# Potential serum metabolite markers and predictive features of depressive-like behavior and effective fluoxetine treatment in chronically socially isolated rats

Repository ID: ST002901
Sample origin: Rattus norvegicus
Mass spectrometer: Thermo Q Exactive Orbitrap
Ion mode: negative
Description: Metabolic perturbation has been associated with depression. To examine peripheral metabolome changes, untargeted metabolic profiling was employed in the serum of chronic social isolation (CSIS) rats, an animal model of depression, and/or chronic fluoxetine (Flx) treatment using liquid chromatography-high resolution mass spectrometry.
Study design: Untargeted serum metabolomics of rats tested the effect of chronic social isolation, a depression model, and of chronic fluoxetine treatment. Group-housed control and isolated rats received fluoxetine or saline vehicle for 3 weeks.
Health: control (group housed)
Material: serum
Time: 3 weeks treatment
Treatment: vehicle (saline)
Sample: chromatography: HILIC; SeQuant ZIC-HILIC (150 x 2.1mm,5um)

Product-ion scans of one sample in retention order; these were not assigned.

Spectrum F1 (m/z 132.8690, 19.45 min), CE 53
53.7489=6.7
58.5393=7.9
62.4892=7.8
63.7774=7.7
64.2402=7.1
71.6728=6.9
78.1127=7.3
111.3407=9.8
117.0073=9.7
124.6952=8.4
132.8690=100.0

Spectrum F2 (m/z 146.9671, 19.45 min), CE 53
58.9587=5.6
61.9883=100.0
87.9261=10.4
89.0252=11.2
94.1276=4.8
102.9503=7.3
134.1117=4.4

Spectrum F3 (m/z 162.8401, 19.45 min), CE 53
54.0152=12.5
63.9575=15.5
86.9938=18.2
160.1474=17.3
162.8408=100.0

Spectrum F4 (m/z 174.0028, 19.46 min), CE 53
53.2089=5.8
58.2566=6.7
61.9883=100.0
63.8610=5.2
65.9806=5.3
66.2448=6.0
74.5288=5.5
86.5563=6.4
91.8555=6.5
100.1691=6.1
110.2440=6.9

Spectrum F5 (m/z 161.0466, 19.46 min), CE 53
64.1695=100.0
67.1900=94.9
84.3449=99.3
93.3736=99.7
94.9553=95.9

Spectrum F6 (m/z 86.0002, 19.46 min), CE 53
57.0382=36.6
65.8842=37.9
75.4581=44.7
81.6504=41.5
82.2555=42.8
86.0001=100.0

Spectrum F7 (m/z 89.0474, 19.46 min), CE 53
71.0140=100.0
87.0092=73.4

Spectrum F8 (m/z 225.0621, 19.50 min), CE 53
54.9742=77.5
94.8622=81.9
137.8161=96.9
147.1175=100.0

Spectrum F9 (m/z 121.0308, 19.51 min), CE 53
54.5100=12.0
61.3372=11.8
63.9971=14.5
76.3881=13.3
121.0307=100.0

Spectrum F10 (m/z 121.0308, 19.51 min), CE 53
58.3331=28.8
61.9883=87.7
67.2657=29.9
86.6058=32.5
94.0307=100.0
104.3562=33.0

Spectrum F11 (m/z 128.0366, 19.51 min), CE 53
70.0484=53.0
112.9636=38.4
128.0370=100.0

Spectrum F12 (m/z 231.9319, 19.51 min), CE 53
60.9074=72.4
78.0161=78.8
138.0986=85.3
185.0278=100.0

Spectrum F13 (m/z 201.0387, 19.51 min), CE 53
51.0653=13.6
62.0304=15.3
67.0128=16.1
89.0251=100.0
100.8783=15.6

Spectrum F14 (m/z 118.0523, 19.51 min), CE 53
50.9026=57.8
74.0249=100.0
91.9770=65.0
105.9660=63.1
115.9072=63.9

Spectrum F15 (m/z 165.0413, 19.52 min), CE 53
53.5320=84.1
57.2986=82.1
78.4377=98.4
126.8016=100.0

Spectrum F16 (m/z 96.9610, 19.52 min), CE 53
78.9554=10.0
78.9593=56.3
79.9578=24.4
96.9610=100.0

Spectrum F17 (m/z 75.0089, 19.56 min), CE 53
52.9521=5.8
53.7866=6.5
75.0089=100.0

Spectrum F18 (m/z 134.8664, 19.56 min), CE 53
60.1598=8.9
89.0251=10.4
94.2725=10.2
134.8667=100.0

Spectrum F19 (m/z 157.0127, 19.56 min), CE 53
58.9872=11.4
75.0391=14.1
89.0251=100.0
115.9736=13.3

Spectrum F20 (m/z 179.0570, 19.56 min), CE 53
57.9754=99.5
91.9768=77.6
95.0863=75.4
122.8954=100.0
129.0908=68.0

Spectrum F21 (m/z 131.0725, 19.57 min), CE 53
82.9295=81.4
85.0664=93.0
91.9743=100.0

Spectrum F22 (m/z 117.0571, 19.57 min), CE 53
53.0652=26.3
64.8869=33.1
71.0504=45.9
73.0299=31.2
87.9297=30.3
99.9267=100.0
117.0571=46.2

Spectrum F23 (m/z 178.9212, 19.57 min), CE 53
57.9754=82.4
60.3057=81.5
62.3863=80.3
71.6964=68.8
76.7988=81.1
81.7177=85.5
83.6658=100.0
85.5524=81.6
123.7424=82.9
163.7112=84.8

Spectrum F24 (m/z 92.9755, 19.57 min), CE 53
54.0643=81.3
57.1242=85.6
59.2172=93.9
80.8640=100.0

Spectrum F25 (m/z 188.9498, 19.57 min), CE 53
56.2466=37.1
61.9325=35.3
70.4753=39.9
81.5935=34.9
83.3559=37.9
96.6655=40.2
102.9122=40.8
144.9604=100.0
156.4007=40.6
166.5728=43.1

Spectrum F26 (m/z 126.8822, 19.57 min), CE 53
63.9287=26.6
75.8077=28.2
82.9465=100.0
84.2633=29.6
103.6842=27.6
104.7251=27.4

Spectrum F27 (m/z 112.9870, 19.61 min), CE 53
68.9958=100.0
112.9867=6.2

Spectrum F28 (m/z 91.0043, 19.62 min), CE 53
69.0791=91.0
71.1087=94.9
83.3431=100.0

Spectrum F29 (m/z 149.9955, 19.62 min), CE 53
52.3992=88.1
53.6694=71.9
62.9194=98.2
63.0776=94.8
69.2501=100.0

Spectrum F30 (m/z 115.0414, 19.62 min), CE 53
58.9802=85.2
60.7375=85.2
62.6171=84.5
72.3369=100.0
80.0351=83.7
95.6087=97.0
100.6376=99.9

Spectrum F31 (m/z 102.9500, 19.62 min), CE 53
57.0343=55.6
59.0137=100.0
70.0002=27.9
73.0296=70.2

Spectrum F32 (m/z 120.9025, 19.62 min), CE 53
59.5066=68.7
69.5804=85.6
76.2693=74.9
81.8482=100.0
90.6133=80.9
91.8352=90.9
109.4258=92.8

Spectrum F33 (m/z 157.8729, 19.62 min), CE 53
50.6172=11.7
57.9756=100.0
68.0437=12.0
71.2778=11.8
78.2419=13.9
85.4497=12.4
89.2159=12.8
143.5560=15.2
157.8723=28.6

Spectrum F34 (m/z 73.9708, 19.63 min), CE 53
50.7740=89.3
56.1222=98.5
62.7413=87.0
71.5709=98.1
71.9464=100.0

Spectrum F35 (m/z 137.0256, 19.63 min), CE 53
66.0186=14.2
67.9643=16.8
69.0120=16.1
93.0356=100.0

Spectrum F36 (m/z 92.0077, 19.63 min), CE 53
53.2241=100.0
56.2099=78.4
65.8664=83.1
74.0242=99.6
78.8912=97.1

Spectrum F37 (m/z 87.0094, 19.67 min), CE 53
63.4458=20.7
64.7813=20.2
67.8835=25.3
72.3339=23.8
82.3866=21.0
87.0094=100.0

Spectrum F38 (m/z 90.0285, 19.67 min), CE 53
54.4332=4.6
61.5917=4.2
65.7954=4.2
71.3209=4.6
72.1587=4.7
90.0284=100.0

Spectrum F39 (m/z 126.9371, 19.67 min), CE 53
54.5363=13.5
56.1026=13.0
56.2374=12.2
59.2112=12.6
72.9425=13.6
73.6699=13.9
82.9465=100.0
85.8633=13.9
95.3337=15.2
97.1930=17.2

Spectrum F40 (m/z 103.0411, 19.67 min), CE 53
57.0343=36.4
59.0137=89.6
73.0298=42.7
82.9452=34.1
103.0411=100.0

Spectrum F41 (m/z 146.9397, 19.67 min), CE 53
61.9882=100.0
87.9260=10.5
89.0251=9.9
102.9500=8.1

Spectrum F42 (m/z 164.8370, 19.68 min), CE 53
62.6294=80.0
64.9771=79.1
110.1312=93.5
121.3703=100.0
150.6534=93.2

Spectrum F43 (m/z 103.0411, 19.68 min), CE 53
50.2774=74.4
59.0038=75.2
69.3859=88.4
76.4811=100.0
80.6843=82.9
90.3399=97.9

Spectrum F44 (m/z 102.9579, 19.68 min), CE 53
57.0343=75.8
59.0137=100.0
73.0296=92.4
91.0239=34.2

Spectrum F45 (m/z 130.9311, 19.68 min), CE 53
51.5944=36.0
75.0712=40.2
85.0663=100.0
121.6629=48.8

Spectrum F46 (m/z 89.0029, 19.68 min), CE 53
71.0138=100.0
87.0093=56.3

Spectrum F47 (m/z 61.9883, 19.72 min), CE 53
61.9883=100.0

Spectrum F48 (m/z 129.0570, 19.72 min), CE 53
50.0157=29.8
52.4757=31.7
68.8199=29.9
70.3795=32.1
84.9438=100.0
91.7019=34.2
108.8190=36.0

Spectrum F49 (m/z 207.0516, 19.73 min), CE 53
77.9706=74.6
79.2886=76.9
79.7858=79.7
91.3259=80.3
96.4125=100.0

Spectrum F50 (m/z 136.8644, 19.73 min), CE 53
90.9383=23.1
93.0355=100.0
102.0320=23.0
118.1108=26.2
136.8639=71.5

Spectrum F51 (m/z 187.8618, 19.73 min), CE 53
61.9883=100.0
111.5827=58.6
130.7876=56.2
141.8695=70.0
151.7166=54.9
168.6767=59.8

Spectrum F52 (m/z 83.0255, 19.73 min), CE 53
51.5806=55.2
52.6718=50.2
72.3855=55.2
83.0259=100.0

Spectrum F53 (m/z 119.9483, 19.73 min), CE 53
54.3275=15.0
54.5486=13.8
61.9883=100.0
66.0604=17.3
70.0181=15.3
79.6138=16.7
110.7187=17.4
117.4147=18.5
118.2895=16.9

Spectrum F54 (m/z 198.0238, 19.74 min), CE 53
61.9883=86.3
63.9625=100.0
150.1456=73.5
158.9975=71.4

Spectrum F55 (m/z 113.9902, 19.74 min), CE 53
59.9706=83.8
80.6995=84.3
90.9228=100.0

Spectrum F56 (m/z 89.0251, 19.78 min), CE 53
71.0139=2.7
87.0093=2.1
89.0251=100.0

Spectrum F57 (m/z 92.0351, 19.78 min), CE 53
83.4232=3.1
83.6708=4.3
84.3892=3.4
88.3024=3.0
92.0354=100.0

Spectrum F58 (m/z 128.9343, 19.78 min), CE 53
63.7965=24.0
84.9437=100.0
86.7309=26.3

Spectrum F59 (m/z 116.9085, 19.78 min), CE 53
71.0506=23.9
73.0299=29.2
99.9268=100.0

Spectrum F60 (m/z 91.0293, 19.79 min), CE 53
64.0672=21.4
68.9301=24.2
79.5911=25.8
91.0296=100.0

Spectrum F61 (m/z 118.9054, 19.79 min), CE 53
56.1109=55.0
56.2887=58.9
64.8962=60.0
70.8473=58.5
74.3971=56.6
82.7766=61.5
83.8682=63.5
90.4110=73.2
91.9750=100.0
106.1752=62.2

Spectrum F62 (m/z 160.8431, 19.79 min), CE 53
58.0059=30.2
73.0297=47.9
79.0466=28.1
107.8458=26.8
108.9350=29.8
129.0219=26.2
160.8435=100.0

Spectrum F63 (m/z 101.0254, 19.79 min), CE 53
50.8884=86.7
62.0435=74.9
65.9283=94.2
69.2945=100.0
70.8173=75.2
77.5823=78.1
83.5696=95.7

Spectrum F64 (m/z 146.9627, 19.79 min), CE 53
61.9883=100.0
87.9259=6.0
89.0251=11.4
102.9500=8.7
139.8948=4.2

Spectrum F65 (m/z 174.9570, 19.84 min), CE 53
69.9217=5.0
90.9722=49.0
118.9677=100.0
146.9624=92.6
174.9573=11.7

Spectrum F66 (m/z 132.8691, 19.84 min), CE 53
55.5562=6.4
60.0761=6.4
111.7549=7.9
132.8692=100.0

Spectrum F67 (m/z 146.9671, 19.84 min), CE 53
58.9591=5.1
59.8867=4.3
61.9884=100.0
81.8681=4.6
82.0578=4.1
85.0348=4.2
89.0252=7.6
90.9719=5.6
102.9498=11.0
118.9673=7.0

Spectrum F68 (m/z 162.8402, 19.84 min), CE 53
84.9290=23.2
96.0485=20.5
151.9793=24.0
162.8406=100.0

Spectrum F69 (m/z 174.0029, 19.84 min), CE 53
61.9883=100.0
68.3126=5.0
68.3166=5.4
68.6773=4.7
88.3005=5.7
92.9054=6.2
100.3502=5.4
104.5414=5.1

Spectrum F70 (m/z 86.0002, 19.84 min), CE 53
50.1203=40.9
61.4505=45.3
69.6664=53.7
70.8738=52.2
79.1915=40.8
80.6844=67.0
84.2929=48.3
86.0002=100.0

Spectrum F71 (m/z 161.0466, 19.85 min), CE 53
50.0382=35.2
51.9894=36.6
64.9988=47.7
73.0298=100.0
82.9216=45.5
91.9760=47.6
155.0430=46.6

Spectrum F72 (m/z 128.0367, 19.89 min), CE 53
55.9235=30.2
74.8988=28.0
88.0416=29.9
123.1164=30.9
123.8517=30.5
128.0369=100.0

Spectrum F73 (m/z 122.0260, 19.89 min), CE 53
61.9882=95.1
82.9721=41.8
94.0308=100.0
122.0264=66.2

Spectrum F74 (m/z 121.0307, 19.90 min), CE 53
79.0595=11.0
86.9358=11.8
91.9744=15.9
121.0308=100.0

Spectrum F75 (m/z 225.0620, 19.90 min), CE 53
52.2862=85.3
61.0680=100.0
63.6157=82.5
75.0134=97.0
82.3319=83.8
89.0244=95.1

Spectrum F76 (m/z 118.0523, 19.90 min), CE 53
52.4631=73.6
59.0094=77.4
62.1880=82.0
66.4132=79.7
87.4624=79.5
105.8247=91.8
107.7577=100.0

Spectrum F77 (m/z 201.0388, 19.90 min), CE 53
54.6112=19.1
89.0251=100.0
106.2147=25.3
159.5606=24.2
168.5531=26.9

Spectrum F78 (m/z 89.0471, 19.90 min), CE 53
71.0140=100.0
87.0094=69.2

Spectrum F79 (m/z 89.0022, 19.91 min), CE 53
71.0139=100.0
87.0095=57.9

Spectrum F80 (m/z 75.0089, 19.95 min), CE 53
59.7644=6.5
69.9809=7.6
75.0090=100.0

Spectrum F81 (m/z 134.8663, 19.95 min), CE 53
62.1270=6.6
75.2714=6.2
81.3669=7.2
84.1909=6.4
85.4568=8.0
89.0252=9.5
91.9758=8.9
116.6988=7.7
123.6692=7.3
125.1748=7.3
134.8668=100.0

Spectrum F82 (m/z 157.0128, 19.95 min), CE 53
65.9084=17.8
68.9964=16.7
89.0250=100.0
152.9903=19.5

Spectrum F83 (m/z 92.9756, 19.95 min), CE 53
50.9502=66.8
51.0066=65.1
53.0549=68.2
54.8963=76.7
61.0819=81.3
63.9779=87.5
67.8965=83.7
69.0247=93.2
74.0414=100.0
74.1059=97.9
79.9571=80.3
80.9272=96.6
84.8808=84.4

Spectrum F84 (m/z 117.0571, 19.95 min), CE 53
77.9550=31.3
99.9269=100.0
117.0573=49.7

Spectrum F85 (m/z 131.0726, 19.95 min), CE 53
78.0911=48.5
85.0664=100.0
98.1140=44.7
105.8689=44.8

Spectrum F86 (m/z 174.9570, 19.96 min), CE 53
50.3462=60.5
50.3650=50.3
54.7611=63.1
61.3026=55.4
62.6198=57.5
88.4854=64.4
91.9739=72.1
118.9674=100.0
147.2232=63.1
147.9661=81.9

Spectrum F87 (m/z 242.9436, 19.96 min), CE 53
55.1969=70.0
90.5830=85.7
104.1480=91.7
109.6779=88.6
146.9623=100.0
174.9576=99.6
225.5659=91.5

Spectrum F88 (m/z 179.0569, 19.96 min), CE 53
76.0507=80.0
83.1071=95.5
102.0564=88.7
122.9608=100.0

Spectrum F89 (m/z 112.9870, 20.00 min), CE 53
68.9957=100.0
71.7754=4.8

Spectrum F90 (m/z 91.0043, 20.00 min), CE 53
50.7813=100.0
52.7797=96.8
55.3900=90.8
70.8016=95.1

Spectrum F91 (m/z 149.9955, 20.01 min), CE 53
59.0183=97.3
60.4560=81.3
70.6412=92.6
83.7617=83.3
106.0066=100.0
